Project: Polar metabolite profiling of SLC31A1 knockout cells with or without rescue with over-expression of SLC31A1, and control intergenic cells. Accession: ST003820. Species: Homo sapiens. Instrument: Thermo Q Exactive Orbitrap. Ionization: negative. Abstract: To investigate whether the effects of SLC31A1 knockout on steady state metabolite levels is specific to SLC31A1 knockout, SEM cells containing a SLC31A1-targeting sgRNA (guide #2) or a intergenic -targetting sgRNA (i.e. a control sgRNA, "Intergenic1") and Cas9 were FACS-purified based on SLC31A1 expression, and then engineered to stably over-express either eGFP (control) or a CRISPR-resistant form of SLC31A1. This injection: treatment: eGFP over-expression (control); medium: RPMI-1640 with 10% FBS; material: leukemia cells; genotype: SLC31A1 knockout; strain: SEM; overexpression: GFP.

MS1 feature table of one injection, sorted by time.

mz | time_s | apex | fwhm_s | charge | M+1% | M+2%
163.113 | 122 | 6.0e5 | 13 | - | - | -
272.050 | 122 | 6.0e5 | 7 | - | - | -
443.202 | 122 | 5.5e5 | 8 | - | - | -
112.999 | 122 | 5.2e5 | 45 | - | - | -
227.038 | 122 | 5.1e5 | 8 | - | - | -
288.045 | 122 | 5.0e5 | 8 | - | - | -
221.082 | 122 | 4.9e5 | 8 | - | - | -
356.170 | 122 | 4.8e5 | 16 | - | - | -
282.044 | 122 | 4.6e5 | 8 | - | - | -
303.948 | 122 | 4.4e5 | 6 | - | - | -
193.048 | 122 | 4.1e5 | 6 | - | - | -
238.054 | 122 | 3.8e5 | 8 | - | - | -
806.556 | 122 | 3.5e5 | 10 | - | - | -
860.608 | 122 | 3.0e5 | 16 | - | - | -
249.047 | 124 | 1.2e6 | 7 | - | - | -
575.950 | 124 | 8.4e5 | 10 | 1 | 26 | 12
647.077 | 124 | 3.9e5 | 6 | - | - | -
247.055 | 124 | 3.0e5 | 8 | - | - | -
185.969 | 124 | 2.4e6 | 27 | - | - | -
463.228 | 124 | 8.0e5 | 14 | - | - | -
278.007 | 124 | 7.0e5 | 9 | - | - | -
283.192 | 124 | 6.7e5 | 8 | - | - | -
471.070 | 124 | 6.4e5 | 10 | - | - | -
191.104 | 124 | 6.3e5 | 6 | - | - | -
318.968 | 124 | 5.7e5 | 7 | - | - | -
198.990 | 124 | 5.6e5 | 19 | - | - | -
232.013 | 124 | 5.6e5 | 6 | - | - | -
449.049 | 124 | 4.8e5 | 13 | - | - | -
123.009 | 124 | 3.8e5 | 11 | - | - | -
118.051 | 124 | 3.7e5 | 6 | - | - | -
213.982 | 124 | 3.4e5 | 10 | - | - | -
272.137 | 124 | 3.3e5 | 11 | - | - | -
125.900 | 124 | 3.3e5 | 32 | - | - | -
239.140 | 124 | 3.1e5 | 20 | - | - | -
344.027 | 125 | 2.6e6 | 7 | 1 | 13 | -
362.958 | 125 | 4.6e5 | 10 | - | - | -
489.026 | 125 | 4.6e5 | 8 | - | - | -
472.979 | 125 | 3.0e5 | 7 | - | - | -
393.982 | 126 | 3.1e6 | 6 | 1 | 15 | -
413.064 | 126 | 2.2e6 | 6 | 1 | 26 | 9
448.308 | 126 | 2.1e6 | 8 | 1 | 26 | -
431.201 | 126 | 1.1e6 | 10 | 1 | 22 | -
225.008 | 126 | 1.0e6 | 7 | - | - | -
214.018 | 126 | 1.0e6 | 5 | - | - | -
307.112 | 126 | 9.6e5 | 6 | - | - | -
141.092 | 126 | 9.1e5 | 8 | - | - | -
346.051 | 126 | 8.7e5 | 6 | 1 | 21 | -
101.072 | 126 | 7.6e5 | 8 | - | - | -
517.990 | 126 | 6.9e5 | 11 | 1 | 31 | 36
465.019 | 126 | 6.7e5 | 6 | - | - | -
168.984 | 126 | 5.3e5 | 10 | - | - | -
185.118 | 126 | 5.2e5 | 13 | - | - | -
110.991 | 126 | 5.1e5 | 11 | - | - | -
116.929 | 126 | 4.9e5 | 43 | - | - | -
547.261 | 126 | 4.7e5 | 11 | - | - | -
379.195 | 126 | 4.6e5 | 10 | - | - | -
592.072 | 126 | 4.4e5 | 5 | - | - | -
184.035 | 126 | 4.3e5 | 8 | - | - | -
195.048 | 126 | 4.2e5 | 10 | - | - | -
187.134 | 126 | 4.1e5 | 8 | - | - | -
350.101 | 126 | 3.9e5 | 6 | - | - | -
332.035 | 126 | 3.9e5 | 8 | - | - | -
282.135 | 126 | 3.9e5 | 6 | - | - | -
263.023 | 126 | 3.6e5 | 6 | - | - | -
692.033 | 126 | 3.4e5 | 5 | - | - | -
499.205 | 126 | 3.2e5 | 5 | - | - | -
163.077 | 126 | 3.2e5 | 6 | - | - | -
199.098 | 126 | 3.1e5 | 8 | - | - | -
263.136 | 126 | 3.1e5 | 6 | - | - | -
366.063 | 127 | 8.1e5 | 6 | 1 | 20 | -
322.073 | 127 | 7.1e5 | 6 | - | - | -
302.061 | 127 | 5.1e5 | 12 | - | - | -
420.144 | 127 | 5.0e5 | 6 | - | - | -
515.234 | 127 | 3.6e5 | 10 | - | - | -
535.261 | 127 | 3.5e5 | 10 | - | - | -
514.286 | 127 | 3.3e5 | 6 | - | - | -
197.996 | 127 | 3.4e6 | 8 | - | - | -
136.040 | 127 | 3.2e6 | 8 | - | - | -
171.103 | 127 | 2.1e6 | 10 | - | - | -
237.125 | 127 | 2.0e6 | 16 | 1 | 12 | -
260.050 | 127 | 1.5e6 | 6 | 1 | 13 | -
347.169 | 127 | 1.4e6 | 6 | 1 | 15 | -
182.038 | 127 | 1.2e6 | 11 | - | - | -
199.994 | 127 | 1.2e6 | 6 | - | - | -
304.040 | 127 | 9.1e5 | 5 | - | - | -
188.104 | 127 | 9.0e5 | 10 | - | - | -
190.051 | 127 | 8.9e5 | 6 | - | - | -
231.110 | 127 | 8.5e5 | 6 | - | - | -
199.084 | 127 | 8.2e5 | 14 | - | - | -
213.023 | 127 | 8.1e5 | 8 | - | - | -
438.992 | 127 | 8.0e5 | 8 | 1 | 26 | -
295.898 | 127 | 7.7e5 | 6 | - | - | -
154.006 | 127 | 6.9e5 | 6 | - | - | -
503.234 | 127 | 6.6e5 | 8 | - | - | -
263.991 | 127 | 6.4e5 | 6 | - | - | -
349.991 | 127 | 5.8e5 | 6 | - | - | -
184.017 | 127 | 5.5e5 | 6 | - | - | -
285.126 | 127 | 5.2e5 | 5 | - | - | -
147.085 | 127 | 5.1e5 | 6 | - | - | -
173.118 | 127 | 4.9e5 | 11 | - | - | -
271.979 | 127 | 4.7e5 | 5 | - | - | -
399.175 | 127 | 4.6e5 | 11 | - | - | -
303.143 | 127 | 4.3e5 | 8 | - | - | -
581.092 | 127 | 4.2e5 | 4 | - | - | -
352.007 | 127 | 4.1e5 | 7 | - | - | -
233.039 | 127 | 4.1e5 | 9 | - | - | -
435.033 | 127 | 3.7e5 | 13 | - | - | -
429.186 | 127 | 3.4e5 | 8 | - | - | -
153.990 | 127 | 3.3e5 | 8 | - | - | -
228.161 | 128 | 8.0e5 | 6 | - | - | -
268.065 | 128 | 7.3e5 | 6 | - | - | -
283.116 | 128 | 6.3e5 | 6 | - | - | -
271.116 | 128 | 5.8e5 | 7 | - | - | -
547.025 | 128 | 5.3e5 | 5 | - | - | -
289.932 | 128 | 5.3e5 | 6 | - | - | -
254.698 | 128 | 5.1e5 | 7 | 3 | 43 | -
315.143 | 129 | 2.9e6 | 6 | 1 | 12 | -
571.159 | 129 | 2.0e6 | 6 | 1 | 20 | -
526.167 | 129 | 1.8e6 | 5 | 1 | 31 | -
536.045 | 129 | 1.2e6 | 7 | - | - | -
487.126 | 129 | 1.2e6 | 5 | 1 | 18 | -
387.175 | 129 | 1.1e6 | 8 | 1 | 15 | -
646.987 | 129 | 1.1e6 | 15 | - | - | -
561.970 | 129 | 1.1e6 | 8 | 1 | 30 | 6
419.202 | 129 | 1.0e6 | 8 | 1 | 18 | -
529.998 | 129 | 9.3e5 | 7 | 1 | 20 | -
443.039 | 129 | 9.2e5 | 5 | 1 | 25 | -
611.085 | 129 | 9.2e5 | 6 | 1 | 24 | -
246.034 | 129 | 8.9e5 | 11 | - | - | -
617.258 | 129 | 7.4e5 | 5 | - | - | -
355.149 | 129 | 7.0e5 | 5 | - | - | -
157.087 | 129 | 6.7e5 | 8 | - | - | -
241.145 | 129 | 6.6e5 | 6 | - | - | -
321.001 | 129 | 5.7e5 | 8 | - | - | -
337.992 | 129 | 5.5e5 | 11 | - | - | -
380.112 | 129 | 5.5e5 | 5 | - | - | -
492.019 | 129 | 5.3e5 | 5 | - | - | -
471.208 | 129 | 4.5e5 | 8 | - | - | -
196.007 | 129 | 4.4e5 | 10 | - | - | -
399.049 | 129 | 4.1e5 | 5 | - | - | -
605.259 | 129 | 4.0e5 | 4 | - | - | -
689.290 | 129 | 3.9e5 | 5 | - | - | -
575.267 | 129 | 3.3e5 | 5 | - | - | -
277.029 | 129 | 3.1e5 | 5 | - | - | -
501.200 | 130 | 2.8e6 | 6 | 1 | 19 | -
489.200 | 130 | 2.7e6 | 8 | 1 | 17 | 7
559.159 | 130 | 1.3e6 | 6 | 1 | 23 | -
643.192 | 130 | 4.8e5 | 8 | 1 | 23 | -
531.087 | 130 | 3.3e5 | 5 | - | - | -
334.051 | 130 | 8.2e5 | 16 | 1 | 23 | -
187.007 | 130 | 6.6e5 | 13 | - | - | -
202.108 | 130 | 5.6e5 | 24 | - | - | -
525.086 | 130 | 4.4e5 | 14 | 1 | 28 | -
134.036 | 130 | 3.8e5 | 8 | - | - | -
459.208 | 130 | 3.6e5 | 7 | - | - | -
131.036 | 130 | 3.3e5 | 10 | - | - | -
157.052 | 130 | 3.2e5 | 8 | - | - | -
91.030 | 130 | 3.1e5 | 18 | - | - | -
417.167 | 130 | 3.1e5 | 5 | - | - | -
573.232 | 132 | 1.6e6 | 7 | 1 | 23 | -
561.232 | 132 | 7.1e5 | 8 | 1 | 23 | -
645.264 | 132 | 4.4e5 | 8 | 1 | 28 | -
466.085 | 132 | 1.1e6 | 10 | 1 | 22 | -
123.902 | 132 | 8.6e5 | 49 | - | - | -
487.184 | 132 | 7.1e5 | 10 | 1 | 8 | -
178.983 | 132 | 5.3e5 | 10 | - | - | -
153.029 | 132 | 4.3e5 | 6 | - | - | -
647.990 | 132 | 3.5e5 | 12 | - | - | -
165.067 | 132 | 3.4e5 | 21 | - | - | -
135.056 | 135 | 2.8e6 | 29 | - | - | -
577.027 | 135 | 7.4e5 | 12 | 1 | 27 | -
154.022 | 135 | 5.6e5 | 13 | - | - | -
398.994 | 135 | 3.5e5 | 9 | - | - | -
112.004 | 135 | 3.0e5 | 38 | - | - | -
549.999 | 135 | 3.0e5 | 12 | - | - | -
182.046 | 137 | 1.3e6 | 19 | - | - | -
362.994 | 137 | 8.6e5 | 72 | 1 | 18 | -
156.013 | 137 | 5.7e5 | 24 | - | - | -
149.061 | 137 | 4.4e5 | 24 | - | - | -
194.906 | 137 | 4.1e5 | 24 | - | - | -
149.000 | 137 | 3.8e5 | 16 | - | - | -
225.967 | 137 | 3.6e5 | 8 | - | - | -
105.936 | 137 | 3.4e5 | 13 | - | - | -
207.012 | 137 | 3.2e5 | 13 | - | - | -
548.996 | 138 | 1.2e6 | 13 | - | - | -
377.013 | 138 | 1.5e6 | 12 | 1 | 13 | -
155.027 | 138 | 5.0e5 | 14 | - | - | -
151.051 | 138 | 4.6e5 | 34 | - | - | -
198.954 | 138 | 3.1e5 | 27 | - | - | -
178.983 | 140 | 6.4e5 | 18 | - | - | -
130.059 | 140 | 5.2e5 | 22 | - | - | -
445.173 | 140 | 5.1e5 | 11 | 1 | 8 | -
213.982 | 140 | 3.7e5 | 18 | - | - | -
457.173 | 140 | 3.3e5 | 9 | 1 | 8 | -
152.035 | 140 | 3.2e5 | 16 | - | - | -
197.012 | 142 | 2.4e6 | 19 | 1 | 9 | -
148.987 | 142 | 4.2e5 | 6 | - | - | -
93.035 | 143 | 7.0e5 | 11 | - | - | -
125.988 | 145 | 3.5e6 | 18 | 1 | 8 | 36
149.000 | 145 | 5.5e5 | 14 | - | - | -
141.983 | 145 | 4.6e5 | 18 | - | - | -
192.998 | 145 | 4.5e5 | 8 | - | - | -
209.990 | 146 | 1.2e6 | 18 | - | - | -
115.051 | 148 | 1.6e6 | 13 | - | - | -
91.022 | 148 | 1.1e6 | 6 | - | - | -
123.011 | 148 | 7.8e5 | 8 | - | - | -
213.964 | 148 | 7.1e5 | 13 | - | - | -
132.057 | 148 | 6.2e5 | 11 | - | - | -
168.013 | 148 | 4.6e5 | 32 | - | - | -
222.994 | 148 | 4.5e5 | 5 | - | - | -
417.063 | 148 | 3.7e5 | 8 | - | - | -
114.936 | 148 | 3.6e5 | 14 | - | - | -
527.132 | 148 | 3.5e5 | 18 | - | - | -
312.996 | 149 | 4.9e5 | 18 | - | - | -
399.052 | 149 | 3.2e5 | 8 | - | - | -
232.925 | 150 | 1.0e6 | 5 | - | - | -
199.007 | 150 | 9.5e5 | 19 | - | - | -
100.986 | 150 | 8.1e5 | 93 | - | - | -
148.988 | 150 | 7.6e5 | 11 | - | - | -
149.000 | 150 | 7.5e5 | 22 | - | - | -
424.000 | 150 | 6.6e5 | 3 | - | - | -
194.005 | 150 | 4.5e5 | 22 | - | - | -
303.143 | 150 | 4.2e5 | 23 | - | - | -
124.052 | 150 | 3.6e5 | 27 | - | - | -
180.999 | 150 | 3.6e5 | 11 | - | - | -
203.002 | 150 | 3.5e5 | 10 | - | - | -
320.035 | 150 | 3.3e5 | 6 | - | - | -
171.067 | 150 | 3.1e5 | 13 | - | - | -
149.036 | 150 | 3.1e5 | 27 | - | - | -
120.901 | 151 | 1.6e6 | 13 | - | - | -
178.984 | 151 | 1.3e6 | 14 | - | - | -
443.100 | 151 | 5.8e5 | 23 | - | - | -
222.973 | 152 | 5.3e5 | 6 | - | - | -
172.991 | 153 | 2.7e6 | 11 | - | - | -
160.897 | 153 | 1.9e6 | 13 | - | - | -
162.894 | 153 | 1.8e6 | 13 | - | - | -
166.054 | 153 | 1.4e6 | 121 | - | - | -
151.040 | 153 | 1.0e6 | 11 | - | - | -
164.891 | 153 | 7.1e5 | 13 | - | - | -
192.999 | 153 | 7.0e5 | 19 | - | - | -
137.025 | 153 | 4.6e5 | 14 | - | - | -
121.030 | 153 | 4.2e5 | 14 | - | - | -
171.012 | 154 | 2.6e6 | 16 | - | - | -
178.984 | 154 | 1.3e6 | 16 | - | - | -
123.011 | 154 | 8.6e5 | 8 | - | - | -
101.061 | 154 | 5.8e5 | 13 | - | - | -
384.887 | 154 | 5.6e5 | 8 | 1 | 17 | 90
515.132 | 156 | 5.7e5 | 27 | 1 | 21 | -
179.001 | 158 | 1.3e6 | 13 | - | - | -
148.988 | 158 | 9.4e5 | 21 | - | - | -
74.991 | 158 | 5.9e5 | 13 | - | - | -
222.991 | 158 | 4.3e5 | 5 | - | - | -
92.022 | 158 | 3.9e5 | 11 | - | - | -
84.009 | 158 | 3.1e5 | 59 | - | - | -
179.989 | 159 | 1.2e6 | 64 | - | - | -
180.996 | 159 | 7.5e5 | 77 | - | - | -
179.004 | 159 | 6.3e5 | 6 | - | - | -
398.970 | 159 | 5.7e5 | 22 | - | - | -
163.113 | 159 | 4.3e5 | 78 | - | - | -
106.041 | 161 | 3.6e6 | 6 | - | - | -
232.925 | 161 | 3.5e6 | 4 | - | - | -
107.036 | 161 | 2.8e6 | 6 | - | - | -
209.003 | 161 | 2.3e6 | 35 | - | - | -
154.947 | 161 | 2.3e6 | 6 | - | - | -
138.002 | 161 | 1.8e6 | 6 | - | - | -
192.067 | 161 | 1.5e6 | 35 | - | - | -
399.052 | 161 | 1.5e6 | 4 | - | - | -
376.037 | 161 | 1.4e6 | 4 | - | - | -
383.058 | 161 | 1.3e6 | 4 | - | - | -
122.036 | 161 | 1.3e6 | 5 | - | - | -
292.892 | 161 | 1.2e6 | 4 | - | - | -
171.067 | 161 | 1.2e6 | 5 | - | - | -
417.063 | 161 | 1.1e6 | 4 | - | - | -
119.025 | 161 | 1.1e6 | 5 | - | - | -
120.009 | 161 | 1.1e6 | 86 | - | - | -
390.052 | 161 | 1.1e6 | 4 | - | - | -
124.003 | 161 | 1.0e6 | 69 | - | - | -
149.000 | 161 | 1.0e6 | 16 | - | - | -
370.869 | 161 | 9.3e5 | 6 | - | - | -
403.047 | 161 | 9.2e5 | 5 | - | - | -
345.042 | 161 | 8.8e5 | 5 | - | - | -
422.068 | 161 | 8.4e5 | 5 | - | - | -
413.068 | 161 | 7.9e5 | 4 | - | - | -
387.053 | 161 | 7.9e5 | 6 | - | - | -
429.062 | 161 | 7.8e5 | 5 | - | - | -
179.057 | 161 | 7.5e5 | 6 | - | - | -
364.036 | 161 | 7.2e5 | 5 | - | - | -
159.068 | 161 | 6.9e5 | 5 | - | - | -
426.064 | 161 | 6.6e5 | 4 | - | - | -
343.149 | 161 | 6.3e5 | 40 | - | - | -
162.993 | 161 | 6.2e5 | 27 | - | - | -
406.047 | 161 | 5.9e5 | 4 | - | - | -
388.037 | 161 | 5.8e5 | 4 | - | - | -
415.048 | 161 | 5.7e5 | 4 | - | - | -
414.063 | 161 | 5.4e5 | 5 | - | - | -
433.058 | 161 | 5.3e5 | 5 | - | - | -
440.079 | 161 | 5.3e5 | 4 | - | - | -
98.025 | 161 | 5.3e5 | 88 | - | - | -
125.036 | 161 | 5.2e5 | 14 | - | - | -
456.074 | 161 | 5.1e5 | 5 | - | - | -
360.042 | 161 | 4.7e5 | 5 | - | - | -
108.021 | 161 | 4.7e5 | 5 | - | - | -
385.036 | 161 | 4.6e5 | 4 | - | - | -
80.012 | 161 | 4.5e5 | 40 | - | - | -
401.067 | 161 | 4.4e5 | 6 | - | - | -
196.007 | 161 | 4.2e5 | 45 | - | - | -
371.060 | 161 | 4.2e5 | 13 | - | - | -
361.036 | 161 | 4.2e5 | 5 | - | - | -
400.046 | 161 | 4.0e5 | 4 | - | - | -
271.116 | 161 | 3.9e5 | 31 | - | - | -
116.014 | 161 | 3.9e5 | 11 | - | - | -
97.983 | 161 | 3.9e5 | 37 | - | - | -
111.020 | 161 | 3.8e5 | 30 | - | - | -
120.057 | 161 | 3.7e5 | 24 | - | - | -
349.025 | 161 | 3.7e5 | 6 | - | - | -
195.012 | 161 | 3.6e5 | 18 | - | - | -
375.052 | 161 | 3.6e5 | 4 | - | - | -
241.084 | 161 | 3.4e5 | 4 | - | - | -
384.053 | 161 | 3.4e5 | 5 | - | - | -
391.048 | 161 | 3.3e5 | 5 | - | - | -
444.075 | 161 | 3.3e5 | 5 | - | - | -
397.073 | 161 | 3.2e5 | 5 | - | - | -
447.072 | 161 | 3.0e5 | 5 | - | - | -
452.079 | 161 | 3.0e5 | 5 | - | - | -
126.012 | 162 | 1.7e6 | 6 | - | - | -
322.907 | 162 | 1.1e6 | 46 | - | - | -
449.970 | 162 | 1.0e6 | 61 | - | - | -
173.018 | 162 | 7.7e5 | 61 | - | - | -
83.014 | 162 | 6.2e5 | 11 | - | - | -
222.973 | 162 | 5.4e5 | 5 | - | - | -
96.978 | 164 | 9.0e5 | 59 | - | - | -
549.970 | 164 | 4.6e5 | 16 | 1 | 30 | -
131.071 | 164 | 3.1e5 | 10 | - | - | -
123.010 | 166 | 1.1e6 | 8 | - | - | -
109.041 | 166 | 1.0e6 | 24 | - | - | -
232.925 | 166 | 8.9e5 | 4 | - | - | -
192.998 | 166 | 8.4e5 | 21 | - | - | -
194.006 | 166 | 5.1e5 | 22 | - | - | -
131.036 | 166 | 4.5e5 | 5 | - | - | -
376.036 | 166 | 4.5e5 | 5 | - | - | -
134.047 | 166 | 4.2e5 | 46 | - | - | -
178.928 | 166 | 4.0e5 | 50 | - | - | -
417.063 | 166 | 3.9e5 | 4 | - | - | -
136.052 | 166 | 3.5e5 | 6 | - | - | -
399.052 | 166 | 3.3e5 | 4 | - | - | -
143.071 | 166 | 3.3e5 | 24 | - | - | -
99.020 | 166 | 3.3e5 | 18 | - | - | -
387.052 | 166 | 3.1e5 | 5 | - | - | -
390.052 | 166 | 3.1e5 | 5 | - | - | -
115.040 | 167 | 5.9e5 | 22 | - | - | -
885.549 | 167 | 3.7e5 | 10 | - | - | -
210.023 | 167 | 3.7e5 | 16 | - | - | -
227.202 | 167 | 3.1e5 | 13 | - | - | -
210.041 | 167 | 3.0e5 | 11 | - | - | -
222.993 | 169 | 5.8e5 | 5 | - | - | -
447.004 | 169 | 5.1e5 | 50 | - | - | -
221.946 | 169 | 4.1e5 | 10 | - | - | -
171.103 | 169 | 3.5e5 | 30 | - | - | -
258.921 | 169 | 3.4e5 | 6 | - | - | -
435.033 | 169 | 3.4e5 | 11 | - | - | -
95.980 | 170 | 1.2e6 | 178 | - | - | -
222.973 | 170 | 5.5e5 | 6 | - | - | -
389.987 | 170 | 3.1e5 | 18 | - | - | -
139.007 | 174 | 2.4e6 | 10 | - | - | -
232.925 | 174 | 1.1e6 | 5 | - | - | -
154.947 | 174 | 7.5e5 | 6 | - | - | -
88.004 | 174 | 4.4e5 | 97 | - | - | -
112.015 | 174 | 3.7e5 | 58 | - | - | -
121.999 | 174 | 3.6e5 | 16 | - | - | -
292.892 | 174 | 3.3e5 | 5 | - | - | -
136.994 | 175 | 1.6e6 | 78 | - | - | -
151.998 | 175 | 1.3e6 | 69 | - | - | -
133.994 | 175 | 9.6e5 | 53 | - | - | -
549.952 | 175 | 8.8e5 | 21 | 1 | 22 | 24
118.030 | 175 | 7.9e5 | 70 | - | - | -
194.007 | 175 | 7.2e5 | 6 | - | - | -
491.885 | 175 | 6.9e5 | 34 | - | - | -
222.973 | 175 | 6.4e5 | 5 | - | - | -
105.019 | 175 | 6.3e5 | 14 | - | - | -
225.981 | 175 | 4.8e5 | 21 | - | - | -
262.975 | 175 | 4.5e5 | 6 | - | - | -
306.967 | 175 | 4.1e5 | 16 | - | - | -
116.014 | 175 | 3.9e5 | 19 | - | - | -
241.120 | 175 | 3.8e5 | 12 | - | - | -
112.004 | 175 | 3.1e5 | 34 | - | - | -
151.005 | 177 | 2.0e6 | 62 | - | - | -
179.000 | 177 | 1.4e6 | 13 | - | - | -
179.991 | 177 | 1.3e6 | 70 | - | - | -
223.980 | 177 | 6.7e5 | 42 | - | - | -
222.994 | 177 | 6.3e5 | 8 | - | - | -
135.002 | 177 | 6.0e5 | 62 | - | - | -
794.554 | 177 | 4.1e5 | 5 | - | - | -
163.985 | 177 | 3.5e5 | 30 | - | - | -
222.967 | 177 | 3.3e5 | 6 | - | - | -
213.982 | 177 | 3.2e5 | 43 | - | - | -
199.983 | 177 | 3.2e5 | 6 | - | - | -
101.061 | 178 | 1.5e6 | 29 | - | - | -
123.056 | 178 | 1.1e6 | 35 | - | - | -
96.978 | 178 | 8.3e5 | 18 | - | - | -
179.003 | 178 | 6.3e5 | 13 | - | - | -
